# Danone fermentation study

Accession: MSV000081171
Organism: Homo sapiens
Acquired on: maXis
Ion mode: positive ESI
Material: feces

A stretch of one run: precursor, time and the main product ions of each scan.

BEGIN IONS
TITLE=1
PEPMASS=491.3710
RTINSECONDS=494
141.164 7
167.993 8
213.120 7
223.169 6
235.133 36
412.759 7
433.944 6
488.368 9
489.395 10
491.372 100
END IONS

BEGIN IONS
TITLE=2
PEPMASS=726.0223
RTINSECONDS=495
117.090 52
215.148 33
273.186 24
389.246 23
447.290 22
621.415 21
723.394 76
724.406 53
724.470 50
726.022 100
END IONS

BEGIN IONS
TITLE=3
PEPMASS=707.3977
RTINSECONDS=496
108.087 5
117.089 10
175.134 6
233.175 8
365.142 7
651.335 9
652.330 5
705.429 5
705.492 8
707.398 100
END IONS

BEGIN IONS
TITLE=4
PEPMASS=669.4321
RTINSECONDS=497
87.044 22
229.138 6
311.296 6
325.196 7
365.133 5
666.456 16
666.952 16
667.455 21
667.525 6
669.432 100
END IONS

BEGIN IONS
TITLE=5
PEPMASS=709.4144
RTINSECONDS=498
337.108 3
365.136 5
651.339 3
652.340 3
653.350 5
654.352 3
706.475 5
707.400 28
707.473 5
709.413 100
END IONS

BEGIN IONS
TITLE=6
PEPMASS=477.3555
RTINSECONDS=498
121.101 1
146.110 1
171.026 1
183.146 1
196.139 1
249.058 1
264.085 1
475.208 1
475.346 1
477.355 100
END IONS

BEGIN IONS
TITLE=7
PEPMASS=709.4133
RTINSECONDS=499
117.089 2
365.135 5
366.137 2
579.275 2
651.337 4
653.357 6
654.361 2
707.399 32
707.460 4
709.414 100
END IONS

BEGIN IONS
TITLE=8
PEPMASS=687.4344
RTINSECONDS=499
179.036 32
205.012 24
223.022 23
225.041 31
251.017 33
297.024 100
315.038 65
371.098 28
427.161 36
613.356 41
END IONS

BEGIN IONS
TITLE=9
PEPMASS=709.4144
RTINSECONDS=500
87.043 5
117.090 4
175.138 3
233.173 3
365.137 9
579.284 4
653.350 6
707.400 38
707.481 4
709.414 100
END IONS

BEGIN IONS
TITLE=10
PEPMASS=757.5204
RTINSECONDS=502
117.092 4
175.131 2
244.167 4
273.186 4
447.293 3
505.339 3
746.529 2
755.043 14
755.543 17
757.521 100
END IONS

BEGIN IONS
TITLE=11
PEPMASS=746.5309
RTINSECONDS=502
117.092 100
175.133 86
186.123 82
215.145 58
233.173 48
244.167 43
273.188 52
389.250 37
447.291 30
563.377 34
END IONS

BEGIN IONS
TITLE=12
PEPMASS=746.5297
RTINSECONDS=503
117.091 100
175.132 49
186.123 44
215.145 41
233.176 30
244.165 49
273.186 43
389.251 28
447.295 36
505.335 31
END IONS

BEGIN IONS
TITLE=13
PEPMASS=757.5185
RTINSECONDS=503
117.090 4
186.124 2
215.145 3
244.169 3
447.295 2
505.337 2
746.531 2
755.045 18
755.546 16
757.519 100
END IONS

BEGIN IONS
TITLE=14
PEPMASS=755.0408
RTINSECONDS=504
117.091 30
175.132 29
244.164 20
273.185 21
447.291 24
505.334 22
563.376 21
621.419 21
752.557 17
755.043 100
END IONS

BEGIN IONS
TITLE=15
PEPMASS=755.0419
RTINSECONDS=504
117.090 26
175.132 34
233.174 21
244.167 29
447.295 26
505.337 23
563.380 38
621.418 23
752.568 29
755.042 100
END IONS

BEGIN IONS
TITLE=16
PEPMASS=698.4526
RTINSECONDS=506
87.044 30
229.144 6
258.156 4
675.458 6
676.451 6
695.514 5
695.554 4
695.977 38
696.481 19
698.452 100
END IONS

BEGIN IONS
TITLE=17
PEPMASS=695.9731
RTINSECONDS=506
81.029 7
87.045 60
200.121 10
229.139 10
233.171 9
261.170 15
355.246 8
675.444 8
693.490 31
695.975 100
END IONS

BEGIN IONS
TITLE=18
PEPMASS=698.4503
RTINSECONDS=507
87.044 27
101.098 5
200.115 4
258.163 6
695.413 4
695.478 5
695.528 10
695.969 45
696.473 31
698.451 100
END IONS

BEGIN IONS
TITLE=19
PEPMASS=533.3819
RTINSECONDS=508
141.059 1
147.041 2
185.154 1
282.275 1
286.191 1
337.100 1
495.399 1
530.387 1
531.371 5
533.381 100
END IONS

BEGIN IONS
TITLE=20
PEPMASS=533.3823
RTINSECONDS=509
99.083 2
164.044 1
282.280 4
337.105 1
381.455 1
515.446 2
530.381 2
530.864 1
531.380 11
533.384 100
END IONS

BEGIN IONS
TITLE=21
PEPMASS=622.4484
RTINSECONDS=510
290.137 3
328.242 2
522.385 4
523.402 2
619.367 5
619.436 9
619.491 2
620.392 3
620.443 4
622.447 100
END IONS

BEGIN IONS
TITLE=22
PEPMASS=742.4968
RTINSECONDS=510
115.076 6
229.138 7
429.371 5
563.378 5
621.425 5
719.488 7
720.001 7
740.017 22
740.520 11
742.497 100
END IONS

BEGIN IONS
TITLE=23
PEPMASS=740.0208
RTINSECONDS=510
87.042 53
99.081 39
117.093 53
719.501 53
719.995 64
736.519 43
737.434 40
737.501 49
737.537 54
740.018 100
END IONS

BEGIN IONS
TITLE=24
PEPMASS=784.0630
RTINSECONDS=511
117.092 38
175.131 15
233.171 16
260.237 13
273.187 16
505.340 15
780.453 26
780.526 20
781.587 42
784.065 100
END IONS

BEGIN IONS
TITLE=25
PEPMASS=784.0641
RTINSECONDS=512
117.091 49
260.237 38
273.186 26
389.253 24
588.538 32
621.415 25
750.586 27
780.459 29
781.573 37
784.066 100
END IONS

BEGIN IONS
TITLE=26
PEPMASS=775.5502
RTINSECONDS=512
117.090 100
175.133 54
186.124 79
215.147 43
233.176 36
244.165 38
273.188 58
302.209 34
563.376 34
621.419 36
END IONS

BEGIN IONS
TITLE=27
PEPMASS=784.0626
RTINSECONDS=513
117.092 21
175.135 31
389.258 18
447.291 21
505.331 24
737.510 19
750.583 24
780.452 24
781.582 25
784.065 100
END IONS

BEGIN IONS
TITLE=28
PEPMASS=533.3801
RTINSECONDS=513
99.082 3
149.098 4
175.145 2
179.121 2
248.184 3
282.280 3
530.348 2
531.311 3
531.382 10
533.381 100
END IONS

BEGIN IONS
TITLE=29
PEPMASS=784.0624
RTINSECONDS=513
117.092 21
175.133 24
215.146 17
447.293 22
505.336 19
563.376 22
621.419 15
679.464 15
781.581 30
784.066 100
END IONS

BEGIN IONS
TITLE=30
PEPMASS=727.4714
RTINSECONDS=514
81.032 4
87.044 26
117.093 5
200.120 4
229.142 4
233.177 3
337.106 3
724.991 21
725.500 31
727.474 100
END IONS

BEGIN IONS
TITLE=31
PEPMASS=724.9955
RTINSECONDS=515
87.043 100
117.090 24
258.159 15
704.467 21
704.969 16
721.498 27
722.511 39
723.011 25
723.485 20
724.997 96
END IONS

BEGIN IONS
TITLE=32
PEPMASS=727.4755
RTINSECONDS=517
81.029 3
87.044 19
101.068 3
117.088 3
175.134 3
200.125 5
258.159 4
724.994 27
725.495 25
727.473 100
END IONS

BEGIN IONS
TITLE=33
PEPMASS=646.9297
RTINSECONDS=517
117.092 7
157.122 7
175.135 7
319.170 6
337.106 100
631.484 9
643.440 9
643.951 15
644.452 13
646.936 25
END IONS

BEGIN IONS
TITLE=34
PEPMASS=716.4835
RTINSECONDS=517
81.030 19
87.044 86
161.131 17
171.110 17
203.124 18
258.169 17
414.300 100
415.307 79
713.493 29
713.562 19
END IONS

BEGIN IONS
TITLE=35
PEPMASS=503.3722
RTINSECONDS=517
121.026 11
207.143 7
219.097 12
400.243 8
420.038 7
461.343 13
501.241 7
501.321 19
501.343 23
503.371 100
END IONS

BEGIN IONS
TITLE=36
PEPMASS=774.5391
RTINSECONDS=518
117.091 100
175.132 87
186.125 80
215.145 95
233.175 63
244.166 89
273.185 81
302.210 72
771.515 92
772.020 64
END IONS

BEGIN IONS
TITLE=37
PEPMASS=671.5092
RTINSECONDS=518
227.129 92
355.269 50
369.230 75
387.238 92
388.238 55
483.409 53
511.401 100
653.503 80
669.443 98
669.930 84
END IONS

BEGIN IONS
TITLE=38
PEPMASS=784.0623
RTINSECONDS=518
117.091 30
175.133 18
215.145 19
447.293 25
505.340 38
563.375 21
621.417 30
679.461 20
781.587 31
784.061 100
END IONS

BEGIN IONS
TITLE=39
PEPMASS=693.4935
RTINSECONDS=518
211.096 5
387.258 3
409.215 5
414.301 3
435.270 4
690.458 9
690.523 4
690.969 4
691.476 13
693.489 100
END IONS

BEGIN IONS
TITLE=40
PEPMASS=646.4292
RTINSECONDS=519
87.042 9
157.120 7
264.185 10
333.198 7
337.107 65
477.354 13
643.439 19
643.954 25
644.453 24
646.428 100
END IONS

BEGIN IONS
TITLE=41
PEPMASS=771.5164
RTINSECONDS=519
87.044 10
115.077 5
117.090 10
175.135 5
503.320 5
679.455 6
749.022 5
769.043 21
769.546 20
771.519 100
END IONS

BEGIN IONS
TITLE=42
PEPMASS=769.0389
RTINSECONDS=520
87.043 44
175.135 49
233.175 33
417.248 42
748.519 61
749.012 33
749.510 35
765.522 32
766.533 33
769.043 100
END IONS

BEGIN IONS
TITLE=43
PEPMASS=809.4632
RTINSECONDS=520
101.095 9
117.089 9
137.107 8
157.121 8
175.134 10
753.400 8
806.586 8
807.508 9
807.534 9
809.467 100
END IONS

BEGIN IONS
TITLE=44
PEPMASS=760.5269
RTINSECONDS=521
81.031 45
87.044 91
117.089 38
229.141 46
287.179 61
756.496 70
756.994 100
757.508 71
758.003 78
758.514 42
END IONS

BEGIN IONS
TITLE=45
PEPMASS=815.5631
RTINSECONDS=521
117.092 5
215.145 4
233.177 5
389.256 3
447.295 4
505.341 3
563.375 3
813.088 19
813.585 20
815.564 100
END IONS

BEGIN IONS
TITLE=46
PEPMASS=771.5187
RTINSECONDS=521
87.042 7
117.092 6
175.132 5
748.516 8
749.017 6
749.511 4
768.034 6
769.038 22
769.545 24
771.521 100
END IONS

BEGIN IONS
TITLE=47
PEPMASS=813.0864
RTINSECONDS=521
117.093 51
175.132 25
233.174 26
447.291 26
563.366 29
621.411 35
809.465 60
810.478 51
811.513 25
813.087 100
END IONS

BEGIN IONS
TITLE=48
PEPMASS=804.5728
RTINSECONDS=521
87.045 26
99.081 36
117.090 100
175.131 34
186.125 36
215.146 48
233.176 27
244.169 26
273.186 49
291.213 24
END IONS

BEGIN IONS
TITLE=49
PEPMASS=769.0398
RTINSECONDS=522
87.044 32
115.075 27
117.089 20
233.173 18
337.099 20
748.521 35
749.023 16
766.567 20
767.501 19
769.039 100
END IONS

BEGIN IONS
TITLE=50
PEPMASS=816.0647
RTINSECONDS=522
117.090 7
175.133 4
186.125 3
215.144 3
273.191 3
813.085 21
813.585 18
814.088 11
814.550 6
816.065 100
END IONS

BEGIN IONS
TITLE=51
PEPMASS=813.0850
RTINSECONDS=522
99.081 21
117.092 26
175.132 41
215.147 16
447.293 16
505.332 15
563.372 21
679.461 14
809.468 20
813.087 100
END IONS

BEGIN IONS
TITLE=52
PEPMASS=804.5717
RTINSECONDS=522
81.031 25
117.090 100
175.133 44
186.123 28
215.145 44
244.168 37
273.187 29
355.030 60
447.293 23
801.554 32
END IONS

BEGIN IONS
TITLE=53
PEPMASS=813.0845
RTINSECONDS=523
99.081 13
117.092 24
175.134 24
389.256 15
447.294 25
505.339 13
563.376 15
621.419 12
679.459 15
813.084 100
END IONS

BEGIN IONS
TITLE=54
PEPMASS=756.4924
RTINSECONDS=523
81.031 4
87.045 24
203.127 3
229.140 4
337.102 6
365.140 4
734.001 4
754.016 33
754.518 26
756.495 100
END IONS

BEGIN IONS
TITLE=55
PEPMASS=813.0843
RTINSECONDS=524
117.092 45
175.133 23
389.252 24
505.334 29
563.381 26
621.427 23
679.464 20
737.504 23
810.616 22
813.088 100
END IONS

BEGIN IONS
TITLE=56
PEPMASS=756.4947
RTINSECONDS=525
87.044 15
117.089 4
145.085 4
229.143 3
337.105 5
733.489 4
733.992 7
754.016 21
754.521 23
756.495 100
END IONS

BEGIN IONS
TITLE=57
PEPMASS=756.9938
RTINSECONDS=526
81.031 9
87.045 28
337.105 13
733.486 9
734.000 7
753.515 6
754.012 20
754.518 39
755.018 22
756.995 100
END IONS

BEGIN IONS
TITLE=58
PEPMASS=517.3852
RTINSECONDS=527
121.100 3
148.117 4
178.126 3
233.116 64
234.117 14
235.132 24
277.850 3
515.285 3
515.358 28
517.387 100
END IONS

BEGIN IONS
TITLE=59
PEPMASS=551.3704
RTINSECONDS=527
157.104 8
186.129 12
197.091 8
215.144 8
273.194 12
298.345 13
409.269 8
549.381 8
549.415 14
551.372 100
END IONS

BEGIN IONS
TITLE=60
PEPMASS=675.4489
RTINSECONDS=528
157.121 11
206.142 8
337.103 45
351.249 8
365.137 99
366.140 11
672.446 10
672.971 29
673.465 90
675.451 100
END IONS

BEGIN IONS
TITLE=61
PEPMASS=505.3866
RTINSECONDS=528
121.037 4
173.087 3
365.136 4
368.223 3
457.275 4
502.351 3
503.157 4
503.282 18
503.328 7
505.386 100
END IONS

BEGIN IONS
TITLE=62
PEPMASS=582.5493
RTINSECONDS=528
125.094 11
189.109 11
252.269 18
264.267 100
265.275 29
282.276 30
395.368 34
546.537 10
564.534 65
565.536 33
END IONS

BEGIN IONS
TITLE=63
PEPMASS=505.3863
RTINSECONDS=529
133.100 10
177.111 7
230.884 6
241.988 8
359.319 6
457.280 8
503.242 14
503.289 39
503.405 7
505.385 100
END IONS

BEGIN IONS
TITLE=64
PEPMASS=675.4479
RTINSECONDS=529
87.045 9
99.079 12
337.105 58
365.135 100
366.144 18
672.525 12
672.967 33
673.398 11
673.465 85
675.452 91
END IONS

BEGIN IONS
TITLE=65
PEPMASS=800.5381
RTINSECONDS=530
117.091 17
175.132 13
186.123 11
233.176 9
273.189 10
302.209 9
679.460 9
798.062 23
798.563 27
800.540 100
END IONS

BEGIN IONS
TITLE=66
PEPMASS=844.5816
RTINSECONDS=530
365.134 20
505.335 8
563.384 7
587.349 7
808.006 7
841.237 9
841.576 35
842.098 26
842.609 25
844.585 100
END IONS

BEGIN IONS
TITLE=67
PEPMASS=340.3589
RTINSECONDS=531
83.087 2
111.110 2
112.121 2
153.125 2
163.076 11
240.232 2
283.251 2
338.109 27
338.327 2
340.358 100
END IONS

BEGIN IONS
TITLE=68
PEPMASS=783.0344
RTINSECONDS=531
87.044 69
175.133 16
203.130 13
762.511 10
763.014 10
779.497 12
780.555 11
780.591 11
781.054 9
783.040 100
END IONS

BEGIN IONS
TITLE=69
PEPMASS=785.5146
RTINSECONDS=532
87.044 16
101.095 4
117.092 4
203.127 4
229.143 6
258.164 4
763.013 4
783.037 31
783.542 31
785.518 100
END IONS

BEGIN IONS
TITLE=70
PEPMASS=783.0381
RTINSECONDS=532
87.045 89
175.131 11
203.130 20
762.512 43
763.017 24
779.453 10
779.534 21
780.564 21
781.058 22
783.041 100
END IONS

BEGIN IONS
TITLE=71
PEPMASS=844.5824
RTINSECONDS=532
81.031 4
233.174 3
365.124 3
505.335 4
679.451 4
807.994 3
841.583 5
842.103 15
842.608 24
844.583 100
END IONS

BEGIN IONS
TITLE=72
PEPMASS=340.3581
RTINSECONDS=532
99.043 3
107.091 3
163.077 12
242.291 3
277.920 3
338.058 5
338.112 25
338.287 2
338.343 10
340.358 100
END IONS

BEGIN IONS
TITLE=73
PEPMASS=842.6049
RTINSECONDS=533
101.095 18
117.091 32
175.134 23
227.199 21
389.251 16
447.294 31
795.547 19
839.634 16
840.637 18
842.608 100
END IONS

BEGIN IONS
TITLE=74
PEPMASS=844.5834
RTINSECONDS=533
117.091 4
302.209 2
447.296 2
505.339 2
563.372 2
833.590 3
841.578 3
842.106 19
842.607 17
844.584 100
END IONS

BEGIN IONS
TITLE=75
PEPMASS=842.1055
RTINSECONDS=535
117.091 16
175.133 18
389.255 15
447.295 18
505.336 26
563.379 29
621.417 19
679.463 16
737.503 21
842.104 100
END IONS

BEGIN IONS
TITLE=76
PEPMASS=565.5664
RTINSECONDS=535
117.091 9
281.297 27
282.280 96
283.280 20
299.308 33
310.310 97
311.313 19
327.336 25
563.410 10
565.570 100
END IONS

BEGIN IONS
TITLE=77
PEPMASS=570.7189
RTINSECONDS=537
117.091 3
186.126 4
283.286 6
284.288 3
311.317 6
312.318 5
371.239 3
447.292 5
567.577 10
570.719 100
END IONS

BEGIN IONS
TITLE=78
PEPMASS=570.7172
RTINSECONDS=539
186.127 5
273.189 4
282.278 5
283.281 4
284.285 7
310.306 6
311.315 13
312.321 6
567.573 15
570.720 100
END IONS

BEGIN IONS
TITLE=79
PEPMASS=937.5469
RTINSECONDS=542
337.102 4
749.348 4
751.360 4
807.401 5
835.476 4
881.503 5
882.481 5
935.445 4
935.530 47
937.549 100
END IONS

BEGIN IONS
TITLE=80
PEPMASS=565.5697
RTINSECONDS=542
281.296 15
282.279 64
283.282 12
299.305 13
300.307 4
309.326 12
310.310 65
311.315 12
327.337 13
565.567 100
END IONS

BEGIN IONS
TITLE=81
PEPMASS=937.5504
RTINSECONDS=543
395.025 4
751.349 4
807.420 6
808.419 4
881.487 6
882.487 3
933.698 3
935.534 23
935.700 2
937.550 100
END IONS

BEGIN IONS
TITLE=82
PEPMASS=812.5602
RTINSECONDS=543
87.045 78
157.124 15
175.136 13
233.178 16
762.507 13
791.536 26
792.038 35
792.548 20
810.584 15
812.563 100
END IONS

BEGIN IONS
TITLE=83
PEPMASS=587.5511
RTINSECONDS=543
81.031 1
117.092 2
157.106 1
320.193 1
411.378 1
443.351 1
585.431 3
585.470 2
585.556 1
587.549 100
END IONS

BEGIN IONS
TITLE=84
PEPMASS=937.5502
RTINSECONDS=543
649.290 2
677.281 2
751.354 4
807.417 4
808.428 2
881.490 4
882.490 2
933.692 2
935.539 19
937.552 100
END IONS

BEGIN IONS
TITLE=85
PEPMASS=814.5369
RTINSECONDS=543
81.031 4
87.045 14
117.089 4
203.128 5
791.524 6
792.542 4
811.630 4
812.056 29
812.563 30
814.538 100
END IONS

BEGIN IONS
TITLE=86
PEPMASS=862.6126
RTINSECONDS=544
81.032 46
101.096 41
117.090 100
175.132 75
186.124 40
215.145 68
233.177 56
244.164 70
273.188 54
389.250 45
END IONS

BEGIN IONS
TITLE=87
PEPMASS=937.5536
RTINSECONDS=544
337.104 6
705.354 3
807.409 4
808.411 3
881.484 6
882.482 5
933.712 3
934.701 3
935.541 16
937.552 100
END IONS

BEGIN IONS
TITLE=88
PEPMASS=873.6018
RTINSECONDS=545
461.234 6
533.256 30
534.259 10
592.271 16
593.276 49
594.280 17
870.570 6
871.128 17
871.575 100
873.601 98
END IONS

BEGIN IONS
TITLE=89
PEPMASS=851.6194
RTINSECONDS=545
101.095 36
117.090 84
157.123 35
166.129 31
175.131 78
204.152 30
233.176 100
262.199 35
291.216 48
849.596 31
END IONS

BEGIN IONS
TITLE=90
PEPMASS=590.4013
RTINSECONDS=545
81.031 6
117.091 7
215.142 5
267.184 5
310.309 8
389.246 5
587.549 86
588.395 5
588.555 47
590.401 100
END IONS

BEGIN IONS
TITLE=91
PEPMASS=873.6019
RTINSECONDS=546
460.224 5
533.255 21
534.260 8
592.269 11
593.276 35
594.280 13
870.565 5
871.126 17
871.573 78
873.603 100
END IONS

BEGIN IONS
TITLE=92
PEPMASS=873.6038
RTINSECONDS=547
459.220 4
533.256 16
534.259 6
592.270 8
593.277 24
594.280 10
870.565 4
871.128 17
871.575 56
873.603 100
END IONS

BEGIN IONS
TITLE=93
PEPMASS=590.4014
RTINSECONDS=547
81.031 5
117.091 8
157.106 3
186.124 4
215.148 4
447.296 5
563.372 6
587.550 32
588.557 15
590.401 100
END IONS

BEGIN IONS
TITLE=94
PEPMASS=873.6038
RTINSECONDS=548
459.218 3
533.256 13
534.258 5
592.269 8
593.275 20
594.279 7
870.572 3
871.126 19
871.575 47
873.603 100
END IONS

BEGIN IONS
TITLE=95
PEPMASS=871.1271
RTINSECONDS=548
459.221 13
460.224 14
533.255 59
534.260 21
563.379 10
592.268 30
593.276 100
594.279 38
679.460 12
871.128 39
END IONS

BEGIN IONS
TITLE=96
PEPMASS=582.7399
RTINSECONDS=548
81.031 68
117.091 100
244.169 46
247.832 50
255.157 48
267.181 46
351.227 43
389.256 44
447.295 52
505.337 45
END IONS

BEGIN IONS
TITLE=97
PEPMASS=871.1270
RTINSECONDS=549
459.218 16
460.223 13
505.335 13
533.254 60
534.261 22
592.269 33
593.277 96
594.278 40
621.416 14
871.126 100
END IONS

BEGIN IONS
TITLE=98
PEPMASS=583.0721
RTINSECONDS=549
81.031 65
117.090 100
244.167 52
247.828 62
267.178 75
273.186 77
389.253 47
438.291 46
447.294 84
563.376 53
END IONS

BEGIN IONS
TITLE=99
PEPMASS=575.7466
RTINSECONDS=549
99.080 38
108.086 59
115.076 38
117.092 100
137.108 59
166.129 39
175.135 69
215.150 55
233.175 38
505.334 47
END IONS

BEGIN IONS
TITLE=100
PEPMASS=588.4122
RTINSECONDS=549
81.030 67
117.090 74
233.174 73
244.167 79
267.176 55
313.203 62
371.247 64
447.294 100
505.331 81
563.372 58
END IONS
